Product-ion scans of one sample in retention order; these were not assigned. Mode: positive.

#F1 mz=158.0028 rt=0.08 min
BEGIN PEAKS
- 55.935 (96)
- 72.937 (20)
- 78.997 (103)
- 84.960 (19)
- 88.968 (24)
- 90.948 (21)
- 97.008 (429)
- 106.992 (483)
- 107.950 (17)
- 111.968 (15)
- 112.112 (12)
- 114.971 (11)
- 125.002 (1000)
- 125.961 (21)
- 128.951 (103)
- 135.945 (48)
- 146.961 (58)
- 153.956 (30)
- 158.003 (17)
END PEAKS

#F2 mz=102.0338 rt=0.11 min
BEGIN PEAKS
- 55.055 (24)
- 56.965 (1000)
- 57.034 (14)
- 60.045 (28)
- 60.958 (23)
- 70.013 (94)
- 74.976 (15)
- 78.997 (27)
- 79.018 (540)
- 83.049 (15)
- 84.960 (222)
- 85.028 (29)
- 88.023 (208)
- 97.008 (157)
END PEAKS

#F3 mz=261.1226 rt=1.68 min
BEGIN PEAKS
- 56.965 (51)
- 84.081 (852)
- 85.084 (71)
- 86.096 (83)
- 117.987 (142)
- 120.081 (61)
- 128.986 (77)
- 129.102 (173)
- 130.065 (114)
- 132.081 (164)
- 144.081 (174)
- 145.076 (141)
- 146.060 (207)
- 146.997 (133)
- 147.113 (97)
- 156.081 (167)
- 158.096 (61)
- 170.060 (59)
- 170.096 (1000)
- 172.076 (89)
- 182.097 (63)
- 183.068 (68)
- 184.076 (494)
- 188.071 (670)
- 188.107 (126)
- 189.043 (65)
- 197.107 (67)
- 198.091 (139)
- 202.086 (105)
- 205.097 (60)
- 207.054 (52)
- 215.118 (88)
- 226.086 (275)
- 243.113 (110)
- 243.170 (80)
- 244.096 (602)
END PEAKS

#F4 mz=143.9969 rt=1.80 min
BEGIN PEAKS
- 56.965 (47)
- 71.049 (25)
- 84.960 (1000)
- 97.991 (11)
- 98.096 (21)
- 99.044 (77)
- 102.970 (200)
- 109.028 (29)
- 120.981 (69)
- 121.966 (25)
- 122.019 (29)
- 127.039 (17)
- 143.997 (16)
END PEAKS

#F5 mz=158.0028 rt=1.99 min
BEGIN PEAKS
- 55.935 (70)
- 56.965 (22)
- 67.054 (17)
- 70.065 (15)
- 72.081 (14)
- 72.937 (13)
- 78.997 (77)
- 84.081 (78)
- 84.960 (28)
- 86.096 (23)
- 88.968 (17)
- 90.948 (15)
- 97.008 (433)
- 106.992 (432)
- 107.950 (15)
- 111.968 (18)
- 112.076 (21)
- 112.112 (24)
- 125.002 (1000)
- 125.961 (21)
- 128.951 (72)
- 135.945 (36)
- 140.107 (13)
- 144.081 (24)
- 146.961 (52)
- 148.018 (15)
- 153.956 (26)
- 158.003 (16)
END PEAKS

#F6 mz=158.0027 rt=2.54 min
BEGIN PEAKS
- 55.935 (17)
- 56.965 (10)
- 78.997 (82)
- 84.081 (12)
- 97.008 (439)
- 106.992 (433)
- 112.076 (10)
- 112.112 (14)
- 125.002 (1000)
- 128.951 (19)
- 146.961 (13)
- 148.018 (17)
- 158.003 (16)
END PEAKS

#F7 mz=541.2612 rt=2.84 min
BEGIN PEAKS
- 70.065 (10)
- 86.096 (14)
- 233.069 (11)
- 277.094 (11)
- 482.264 (23)
- 485.304 (12)
- 541.263 (1000)
END PEAKS

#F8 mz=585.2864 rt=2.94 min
BEGIN PEAKS
- 70.065 (10)
- 86.097 (14)
- 207.055 (6)
- 233.070 (18)
- 251.080 (11)
- 277.096 (10)
- 485.304 (19)
- 486.305 (6)
- 526.289 (18)
- 527.291 (5)
- 539.097 (10)
- 585.289 (1000)
END PEAKS

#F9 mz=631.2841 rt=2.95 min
BEGIN PEAKS
- 56.965 (27)
- 70.065 (36)
- 84.081 (11)
- 84.911 (20)
- 86.096 (23)
- 89.060 (21)
- 100.991 (20)
- 119.002 (53)
- 138.054 (31)
- 145.017 (38)
- 163.028 (316)
- 181.038 (60)
- 189.043 (224)
- 207.054 (509)
- 215.059 (22)
- 225.064 (17)
- 231.054 (30)
- 233.069 (763)
- 234.073 (27)
- 251.080 (416)
- 252.084 (18)
- 259.084 (74)
- 277.095 (582)
- 278.099 (27)
- 303.110 (98)
- 321.122 (236)
- 347.137 (84)
- 365.148 (114)
- 391.163 (77)
- 409.175 (45)
- 435.191 (24)
- 453.202 (29)
- 497.226 (46)
- 541.252 (95)
- 585.279 (1000)
- 586.282 (155)
END PEAKS

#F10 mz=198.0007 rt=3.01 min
BEGIN PEAKS
- 56.965 (15)
- 70.066 (11)
- 72.081 (15)
- 84.081 (29)
- 84.960 (22)
- 86.096 (23)
- 97.008 (21)
- 106.992 (55)
- 120.081 (26)
- 125.002 (141)
- 152.107 (29)
- 156.974 (74)
- 158.003 (64)
- 170.117 (20)
- 174.985 (1000)
- 175.956 (11)
- 175.984 (21)
- 176.013 (31)
- 179.990 (37)
- 198.001 (352)
END PEAKS

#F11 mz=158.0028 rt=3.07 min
BEGIN PEAKS
- 55.935 (12)
- 56.965 (23)
- 78.997 (80)
- 84.081 (12)
- 97.008 (443)
- 106.992 (431)
- 112.076 (12)
- 112.112 (14)
- 125.002 (1000)
- 128.951 (14)
- 130.008 (12)
- 130.065 (22)
- 148.018 (15)
- 158.003 (17)
END PEAKS

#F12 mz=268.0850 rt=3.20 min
BEGIN PEAKS
- 56.965 (16)
- 70.065 (11)
- 84.081 (11)
- 86.096 (14)
- 171.033 (52)
- 189.043 (49)
- 209.048 (51)
- 227.059 (464)
- 228.063 (20)
- 244.936 (23)
- 245.069 (1000)
- 246.073 (45)
- 263.080 (414)
- 264.083 (21)
- 268.086 (14)
END PEAKS

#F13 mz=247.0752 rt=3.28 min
BEGIN PEAKS
- 56.965 (26)
- 138.023 (39)
- 156.033 (44)
- 180.069 (17)
- 198.080 (45)
- 200.107 (14)
- 206.049 (113)
- 224.059 (1000)
- 225.063 (41)
- 242.070 (178)
- 247.075 (17)
END PEAKS

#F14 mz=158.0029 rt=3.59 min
BEGIN PEAKS
- 55.935 (11)
- 56.965 (10)
- 78.997 (78)
- 84.081 (12)
- 84.960 (12)
- 97.008 (428)
- 106.992 (428)
- 112.076 (13)
- 112.112 (17)
- 125.003 (1000)
- 128.951 (14)
- 130.008 (10)
- 148.018 (17)
- 158.003 (15)
END PEAKS

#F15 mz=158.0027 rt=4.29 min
BEGIN PEAKS
- 56.965 (12)
- 78.997 (79)
- 84.081 (11)
- 84.960 (10)
- 86.097 (10)
- 97.008 (433)
- 106.992 (415)
- 112.075 (14)
- 112.112 (27)
- 125.002 (1000)
- 128.951 (11)
- 130.008 (14)
- 148.018 (19)
- 158.003 (15)
END PEAKS

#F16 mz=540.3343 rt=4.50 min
BEGIN PEAKS
- 73.029 (174)
- 80.055 (140)
- 81.070 (194)
- 87.044 (263)
- 89.060 (836)
- 93.070 (212)
- 95.086 (218)
- 103.065 (181)
- 105.070 (157)
- 107.085 (197)
- 111.080 (240)
- 119.085 (158)
- 121.101 (135)
- 122.027 (870)
- 131.086 (143)
- 133.086 (416)
- 133.101 (198)
- 135.117 (166)
- 145.101 (159)
- 147.116 (127)
- 159.117 (181)
- 161.133 (159)
- 165.091 (335)
- 213.164 (149)
- 237.164 (137)
- 239.178 (151)
- 251.179 (219)
- 253.195 (165)
- 295.240 (179)
- 347.274 (941)
- 365.284 (1000)
- 383.294 (177)
- 486.303 (165)
- 504.315 (145)
- 522.323 (126)
- 540.339 (532)
END PEAKS

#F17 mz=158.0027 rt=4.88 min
BEGIN PEAKS
- 78.997 (75)
- 86.096 (11)
- 97.008 (428)
- 102.091 (25)
- 106.992 (423)
- 112.076 (16)
- 112.112 (27)
- 125.002 (1000)
- 130.008 (13)
- 148.018 (21)
- 158.003 (14)
END PEAKS

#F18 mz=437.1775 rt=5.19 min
BEGIN PEAKS
- 69.034 (11)
- 95.085 (16)
- 337.112 (34)
- 355.125 (19)
- 373.135 (162)
- 374.138 (16)
- 391.146 (1000)
- 392.149 (87)
- 396.151 (40)
- 409.157 (121)
- 410.161 (13)
- 413.128 (15)
- 414.163 (154)
- 415.166 (23)
- 432.175 (59)
END PEAKS

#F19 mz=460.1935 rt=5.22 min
BEGIN PEAKS
- 337.111 (33)
- 355.123 (18)
- 373.135 (190)
- 374.139 (15)
- 391.146 (1000)
- 392.149 (82)
- 396.151 (45)
- 409.157 (91)
- 414.162 (146)
- 415.165 (15)
END PEAKS

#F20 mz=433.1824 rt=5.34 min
BEGIN PEAKS
- 89.058 (12)
- 91.053 (13)
- 97.063 (13)
- 136.062 (10)
- 137.046 (26)
- 277.005 (12)
- 351.128 (80)
- 369.140 (95)
- 378.146 (138)
- 387.151 (813)
- 387.653 (123)
- 388.154 (80)
- 396.156 (36)
- 396.658 (13)
- 398.659 (22)
- 399.160 (14)
- 405.162 (1000)
- 406.165 (113)
- 410.166 (19)
- 423.172 (101)
- 424.175 (11)
- 428.178 (43)
END PEAKS

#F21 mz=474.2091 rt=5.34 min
BEGIN PEAKS
- 117.068 (13)
- 131.085 (21)
- 145.101 (17)
- 173.132 (44)
- 174.136 (12)
- 351.127 (47)
- 369.140 (53)
- 387.151 (398)
- 388.155 (34)
- 405.162 (1000)
- 406.165 (83)
- 410.166 (57)
- 423.172 (80)
- 428.177 (124)
- 429.181 (14)
END PEAKS

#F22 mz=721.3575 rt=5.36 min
BEGIN PEAKS
- 57.070 (14)
- 79.054 (20)
- 81.034 (21)
- 81.070 (17)
- 83.049 (16)
- 87.044 (15)
- 89.060 (27)
- 91.054 (13)
- 93.070 (17)
- 95.049 (12)
- 95.086 (17)
- 105.070 (11)
- 119.085 (12)
- 131.086 (21)
- 133.086 (16)
- 232.979 (56)
- 250.989 (77)
- 351.127 (35)
- 369.139 (45)
- 387.151 (345)
- 388.153 (31)
- 390.984 (12)
- 405.162 (1000)
- 406.165 (75)
- 410.166 (11)
- 423.172 (116)
- 428.177 (14)
- 429.177 (22)
- 447.187 (31)
- 545.154 (11)
- 583.349 (64)
- 601.360 (144)
- 602.367 (21)
- 619.369 (15)
- 681.317 (20)
- 699.327 (41)
END PEAKS

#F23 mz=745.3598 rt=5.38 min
BEGIN PEAKS
- 79.054 (17)
- 81.034 (19)
- 81.070 (10)
- 83.049 (11)
- 87.044 (10)
- 89.060 (28)
- 91.054 (13)
- 93.070 (10)
- 95.049 (11)
- 131.085 (10)
- 232.979 (45)
- 250.990 (84)
- 351.128 (37)
- 369.139 (28)
- 387.151 (218)
- 388.153 (18)
- 405.162 (1000)
- 406.165 (96)
- 411.200 (25)
- 423.172 (124)
- 424.175 (13)
- 428.176 (28)
- 429.178 (19)
- 447.188 (39)
- 583.348 (64)
- 584.356 (10)
- 601.360 (146)
- 602.365 (25)
- 619.372 (18)
- 699.327 (19)
END PEAKS

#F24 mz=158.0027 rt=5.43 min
BEGIN PEAKS
- 56.965 (13)
- 78.997 (73)
- 84.081 (12)
- 86.096 (16)
- 97.008 (410)
- 102.091 (15)
- 106.992 (410)
- 112.076 (24)
- 112.112 (37)
- 125.002 (1000)
- 130.008 (10)
- 148.018 (19)
- 158.003 (14)
END PEAKS

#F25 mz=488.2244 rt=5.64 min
BEGIN PEAKS
- 85.027 (28)
- 91.053 (11)
- 93.069 (12)
- 231.174 (22)
- 291.195 (10)
- 365.143 (56)
- 383.156 (63)
- 401.167 (481)
- 402.170 (41)
- 419.177 (1000)
- 420.180 (89)
- 424.182 (50)
- 437.188 (84)
- 442.193 (114)
- 443.196 (13)
END PEAKS

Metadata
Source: Homo sapiens
MS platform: Q Exactive
Study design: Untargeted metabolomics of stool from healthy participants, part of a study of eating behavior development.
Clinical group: healthy
Material: stool
Method: C18 RP-UHPLC, Q Exactive, positive mode
Extract: ethanol-water (9:1)
Project: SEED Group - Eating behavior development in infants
